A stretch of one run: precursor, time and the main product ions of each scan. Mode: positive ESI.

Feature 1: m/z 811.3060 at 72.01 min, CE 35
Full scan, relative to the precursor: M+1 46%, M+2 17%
mzs: [611.4745,630.2070]
intensities: [1.000,0.269]

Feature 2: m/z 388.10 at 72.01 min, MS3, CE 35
mzs: [282.1612,246.1362,266.2582,281.0532,263.9545,245.2832,136.8772,263.0312,119.0015,284.1514]
intensities: [1.000,0.886,0.846,0.784,0.698,0.392,0.211,0.200,0.183,0.131]

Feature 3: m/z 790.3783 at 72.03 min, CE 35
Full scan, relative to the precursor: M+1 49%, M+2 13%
mzs: [420.3432,284.9096,677.3701,493.0365,697.9238,773.0660,632.6055,430.7018]
intensities: [1.000,0.652,0.575,0.230,0.224,0.152,0.135,0.117]

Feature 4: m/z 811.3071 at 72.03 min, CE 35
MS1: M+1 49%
mzs: [690.2887,795.6142]
intensities: [1.000,0.833]

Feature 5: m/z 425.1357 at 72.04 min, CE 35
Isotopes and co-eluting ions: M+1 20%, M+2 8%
mzs: [364.3979,416.1774,347.2839,406.7104,397.3223,387.2952,370.8939,405.4870,367.3294]
intensities: [1.000,0.907,0.796,0.749,0.448,0.412,0.283,0.262,0.227]

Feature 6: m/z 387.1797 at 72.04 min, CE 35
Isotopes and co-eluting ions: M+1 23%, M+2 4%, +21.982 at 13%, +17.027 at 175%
mzs: [282.1568,281.0749,264.1759,145.0032,370.2772,263.1080,126.9736,233.0863,118.9582,234.1023,246.0504,245.2705,266.2104,222.0579,120.8981,323.1957,309.8791,282.9193,127.9196,339.0203,128.9431,351.7094,185.8276,236.9163,347.1490,137.9727,371.3579,271.3008]
intensities: [1.000,0.805,0.574,0.338,0.293,0.264,0.222,0.183,0.150,0.077,0.074,0.073,0.069,0.058,0.055,0.048,0.043,0.035,0.034,0.032,0.026,0.024,0.020,0.016,0.016,0.016,0.014,0.013]

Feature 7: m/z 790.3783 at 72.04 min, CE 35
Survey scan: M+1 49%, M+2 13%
mzs: [568.5330]
intensities: [1.000]

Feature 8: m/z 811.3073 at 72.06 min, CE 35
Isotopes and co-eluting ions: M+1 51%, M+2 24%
mzs: [649.5305,533.1470,625.7050,695.1920,781.8074]
intensities: [1.000,0.912,0.473,0.336,0.335]

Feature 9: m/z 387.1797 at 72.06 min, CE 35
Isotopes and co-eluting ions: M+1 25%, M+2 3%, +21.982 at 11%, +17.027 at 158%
mzs: [282.1837,370.3414,266.1260,281.1273,264.1068,233.1656,120.0045,309.1949,144.9526,310.2569,128.1225,357.1079,138.0201,234.1849,365.7920,153.1533,224.2539,137.1073,378.6517,245.9153,204.0884,264.9708,145.8819,162.1055,221.1701,253.0030,379.3367,126.9212]
intensities: [1.000,0.551,0.464,0.415,0.378,0.259,0.163,0.161,0.161,0.155,0.144,0.134,0.130,0.122,0.112,0.071,0.065,0.061,0.054,0.044,0.042,0.041,0.040,0.039,0.039,0.035,0.035,0.033]

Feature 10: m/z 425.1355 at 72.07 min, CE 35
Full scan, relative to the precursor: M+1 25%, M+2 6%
mzs: [407.4393,405.9598,339.0144,337.2934,386.6716,396.7420,327.2468,374.7957,388.3227,207.2546,316.9353,342.8676]
intensities: [1.000,0.425,0.230,0.214,0.171,0.166,0.151,0.112,0.110,0.075,0.072,0.045]

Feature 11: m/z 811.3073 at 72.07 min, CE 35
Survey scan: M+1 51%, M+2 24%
mzs: [794.2679,567.6045]
intensities: [1.000,0.354]

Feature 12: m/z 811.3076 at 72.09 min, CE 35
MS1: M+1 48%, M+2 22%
mzs: [611.6911,425.0309,341.3898,695.5392]
intensities: [1.000,0.611,0.187,0.165]

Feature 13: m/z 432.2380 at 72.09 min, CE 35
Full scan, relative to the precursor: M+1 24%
mzs: [387.0741,266.9155,264.9407,415.3989,281.2042,414.2594,184.7981,380.9642,288.1922,336.6873,369.2731]
intensities: [1.000,0.098,0.062,0.045,0.037,0.037,0.024,0.019,0.016,0.015,0.015]

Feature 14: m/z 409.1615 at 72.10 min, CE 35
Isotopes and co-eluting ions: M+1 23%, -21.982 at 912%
mzs: [289.1456,390.4401,391.2083,372.7461,188.0694,349.6996,379.3291,275.2630,254.8055,290.1461,140.8316,282.9812,367.8016,327.2693,348.3862]
intensities: [1.000,0.266,0.188,0.115,0.078,0.066,0.053,0.048,0.046,0.042,0.034,0.027,0.026,0.025,0.019]

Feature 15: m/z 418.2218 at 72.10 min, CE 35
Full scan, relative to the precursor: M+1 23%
mzs: [388.2445,268.0957,370.2943,281.0577,282.1581,267.0836,264.1214,328.7628]
intensities: [1.000,0.052,0.048,0.032,0.030,0.019,0.012,0.011]

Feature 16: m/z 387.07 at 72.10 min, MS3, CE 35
mzs: [280.9209,262.8356,233.2174,127.0715,265.1612,214.8559,244.9691,361.4795,203.2696]
intensities: [1.000,0.942,0.393,0.247,0.195,0.159,0.158,0.087,0.075]

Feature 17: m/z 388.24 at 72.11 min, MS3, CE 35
mzs: [264.9544,367.8197,119.9976,282.3211,281.3568,137.9379,370.2432,118.7497,128.1024,213.8898,232.8956]
intensities: [1.000,0.580,0.473,0.459,0.312,0.308,0.302,0.265,0.183,0.122,0.121]

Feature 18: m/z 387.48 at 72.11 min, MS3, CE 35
mzs: [232.9230]
intensities: [1.000]

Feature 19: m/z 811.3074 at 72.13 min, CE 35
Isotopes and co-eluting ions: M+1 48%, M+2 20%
mzs: [329.1568,459.9921]
intensities: [1.000,0.869]

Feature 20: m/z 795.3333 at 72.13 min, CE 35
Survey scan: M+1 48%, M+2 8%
mzs: [409.2959,714.0307,310.6261,323.2580]
intensities: [1.000,0.864,0.129,0.116]

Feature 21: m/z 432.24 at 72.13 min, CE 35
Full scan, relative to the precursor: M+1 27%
mzs: [387.2772,369.3248,245.0702,342.0483,265.1183,251.2409]
intensities: [1.000,0.125,0.030,0.022,0.014,0.011]

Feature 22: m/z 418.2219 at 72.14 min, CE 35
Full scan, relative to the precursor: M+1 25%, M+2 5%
mzs: [388.2448,387.3365,370.2157,281.1703,266.9835,268.1808,401.2144,282.1337,323.2821,264.0474,127.1418]
intensities: [1.000,0.328,0.149,0.051,0.037,0.036,0.036,0.034,0.021,0.012,0.011]

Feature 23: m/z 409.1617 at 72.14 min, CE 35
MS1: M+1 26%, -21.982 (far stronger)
mzs: [289.2440,349.3445,307.2161,241.1201,391.2838]
intensities: [1.000,0.277,0.193,0.145,0.125]

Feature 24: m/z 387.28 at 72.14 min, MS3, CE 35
mzs: [281.1437,353.9378,126.9727,265.0539,263.2228,118.8918]
intensities: [1.000,0.554,0.411,0.169,0.139,0.064]

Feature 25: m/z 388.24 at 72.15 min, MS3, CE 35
mzs: [282.2625,281.1691,126.9809,232.8595,370.3694,234.0175,262.9847,222.2428,203.9452,244.8715,245.6248,215.1390,266.0501,128.3941]
intensities: [1.000,0.612,0.465,0.440,0.349,0.272,0.259,0.231,0.211,0.120,0.101,0.098,0.092,0.067]

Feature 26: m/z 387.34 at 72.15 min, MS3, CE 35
mzs: [369.0732]
intensities: [1.000]

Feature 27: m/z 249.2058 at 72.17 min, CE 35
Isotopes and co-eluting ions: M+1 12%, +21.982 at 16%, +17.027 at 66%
mzs: [172.9200,231.0085,116.9471,175.1029,240.1980,192.8631]
intensities: [1.000,0.102,0.061,0.046,0.011,0.011]

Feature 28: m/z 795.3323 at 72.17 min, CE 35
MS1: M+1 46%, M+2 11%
mzs: [409.2344,777.3463,400.0519,733.7111,579.0513,639.6374]
intensities: [1.000,0.521,0.459,0.293,0.245,0.074]

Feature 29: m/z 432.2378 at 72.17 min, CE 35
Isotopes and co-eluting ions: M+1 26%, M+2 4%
mzs: [387.1854,369.1703,266.9932,397.3302,281.0211,263.0878,126.9180]
intensities: [1.000,0.079,0.064,0.054,0.045,0.031,0.016]

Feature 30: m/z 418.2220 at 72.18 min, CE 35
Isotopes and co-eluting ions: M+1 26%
mzs: [388.2669,370.1739,281.0883,268.1525,282.1422,266.9780,148.8891,338.3257,401.3020,402.2367,388.9047,291.3416,264.1024,126.8324]
intensities: [1.000,0.061,0.043,0.043,0.038,0.023,0.019,0.018,0.016,0.014,0.014,0.013,0.012,0.011]

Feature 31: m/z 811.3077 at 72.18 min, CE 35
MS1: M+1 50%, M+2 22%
mzs: [494.4099,794.4717,454.5557,446.1097,804.1787]
intensities: [1.000,0.257,0.220,0.096,0.079]

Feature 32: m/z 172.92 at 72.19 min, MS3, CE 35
mzs: [114.8643,101.0112]
intensities: [1.000,0.575]

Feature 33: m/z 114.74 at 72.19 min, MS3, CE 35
mzs: [64.7254]
intensities: [1.000]

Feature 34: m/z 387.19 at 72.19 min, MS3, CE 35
mzs: [281.1911,262.9127,229.3700,127.1956,144.9377,119.1134,233.0674,214.9974,369.1715,265.0146]
intensities: [1.000,0.501,0.222,0.150,0.148,0.148,0.110,0.100,0.063,0.028]

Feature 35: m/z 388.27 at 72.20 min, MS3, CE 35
mzs: [282.0743,263.6312,280.9352,246.1661,234.3526,127.9884,370.1837,265.0150,215.9202,266.1412,233.3355,120.1319,126.5953,119.0223,264.3005,215.1036,146.0753,144.9987,133.6595]
intensities: [1.000,0.523,0.403,0.186,0.177,0.144,0.136,0.131,0.118,0.117,0.115,0.085,0.079,0.073,0.063,0.052,0.049,0.048,0.043]

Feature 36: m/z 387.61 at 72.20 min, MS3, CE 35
mzs: [282.1478,173.8608,240.9931,118.9401,280.7956,266.0004,265.1354,233.0851,263.0229]
intensities: [1.000,0.500,0.487,0.449,0.433,0.357,0.301,0.157,0.115]

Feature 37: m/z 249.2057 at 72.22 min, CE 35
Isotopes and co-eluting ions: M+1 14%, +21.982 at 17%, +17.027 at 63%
mzs: [172.9455,174.7963,116.9072,230.8883,191.0415,96.9693,135.0995]
intensities: [1.000,0.077,0.063,0.044,0.021,0.020,0.012]

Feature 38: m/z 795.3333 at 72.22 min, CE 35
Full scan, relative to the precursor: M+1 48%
mzs: [409.2665,654.9765,749.7105,759.6296,664.5068,777.1712]
intensities: [1.000,0.629,0.308,0.209,0.184,0.134]

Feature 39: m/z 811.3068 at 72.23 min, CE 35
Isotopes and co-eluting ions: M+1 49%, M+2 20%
mzs: [453.8599,444.9432,422.5150,795.4454,626.0190,801.8787,391.2349,427.3585,755.5999,775.4088]
intensities: [1.000,0.474,0.416,0.367,0.320,0.309,0.304,0.193,0.153,0.095]

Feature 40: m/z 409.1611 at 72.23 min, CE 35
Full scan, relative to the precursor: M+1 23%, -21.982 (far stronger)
mzs: [289.1177,390.4405,363.2648,399.3760,389.7470,391.4051,339.2931,299.1276,309.2292,392.2348,245.1228,280.7431,143.1334,373.0850]
intensities: [1.000,0.541,0.145,0.137,0.083,0.070,0.057,0.055,0.040,0.039,0.039,0.039,0.038,0.028]

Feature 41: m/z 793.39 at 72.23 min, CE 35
mzs: [649.5790,775.4353,784.4302,636.5439,366.0410,451.0149]
intensities: [1.000,0.602,0.561,0.560,0.381,0.366]

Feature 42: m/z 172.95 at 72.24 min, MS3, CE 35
mzs: [114.9624,58.7516,117.1324]
intensities: [1.000,0.600,0.348]

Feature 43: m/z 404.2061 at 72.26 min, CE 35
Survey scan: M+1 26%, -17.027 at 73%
mzs: [387.0664,280.9613]
intensities: [1.000,0.011]

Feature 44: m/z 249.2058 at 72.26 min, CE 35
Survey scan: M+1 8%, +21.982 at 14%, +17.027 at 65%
mzs: [173.0003,114.8680,116.9832,231.1280,166.9742,176.9638,192.9012]
intensities: [1.000,0.368,0.065,0.029,0.019,0.019,0.016]

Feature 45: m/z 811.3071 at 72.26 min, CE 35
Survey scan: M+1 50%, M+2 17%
mzs: [804.3188,391.7021]
intensities: [1.000,0.494]

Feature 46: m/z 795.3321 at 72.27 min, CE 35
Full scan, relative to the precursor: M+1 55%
mzs: [758.3130,410.2635,786.6034,766.0847,321.2645,760.2570,555.9445,497.3157,703.7687,409.3215,709.6105,551.3688,778.0872,769.0886]
intensities: [1.000,0.989,0.783,0.625,0.542,0.496,0.363,0.332,0.331,0.324,0.324,0.259,0.256,0.252]

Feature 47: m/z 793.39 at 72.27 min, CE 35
mzs: [521.5814,255.6375]
intensities: [1.000,0.572]

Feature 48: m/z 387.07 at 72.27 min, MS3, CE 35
mzs: [281.1237,262.9985,265.1297,127.0243,144.9580,119.0150,137.0019,244.8216,233.0787,203.2089,369.0823,129.3524]
intensities: [1.000,0.541,0.355,0.182,0.154,0.110,0.104,0.101,0.093,0.071,0.048,0.026]

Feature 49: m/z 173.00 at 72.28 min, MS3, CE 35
mzs: [116.8066,114.8508,58.9218,96.5518]
intensities: [1.000,0.634,0.201,0.048]

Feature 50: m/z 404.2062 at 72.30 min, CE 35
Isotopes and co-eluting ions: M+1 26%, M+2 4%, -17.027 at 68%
mzs: [387.0870,369.2205,281.0608]
intensities: [1.000,0.017,0.011]

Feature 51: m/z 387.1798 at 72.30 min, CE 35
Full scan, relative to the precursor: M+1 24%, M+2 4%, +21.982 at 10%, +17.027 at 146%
mzs: [281.1335,263.0320,369.0802,265.2054,144.8359,232.9920,245.1113,126.9008,118.9132,327.3077,202.9424,223.1082,351.1003,323.3850,136.9552,155.1828,185.1243,153.0862,341.0670]
intensities: [1.000,0.628,0.346,0.338,0.245,0.190,0.127,0.127,0.120,0.067,0.065,0.039,0.033,0.024,0.021,0.020,0.016,0.012,0.012]

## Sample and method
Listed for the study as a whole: food metagenome, blank sample
Mass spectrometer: LTQ-FT (Thermo Fisher Scientific)
Sample: organism: food metagenome; food: Liquid milk
Project: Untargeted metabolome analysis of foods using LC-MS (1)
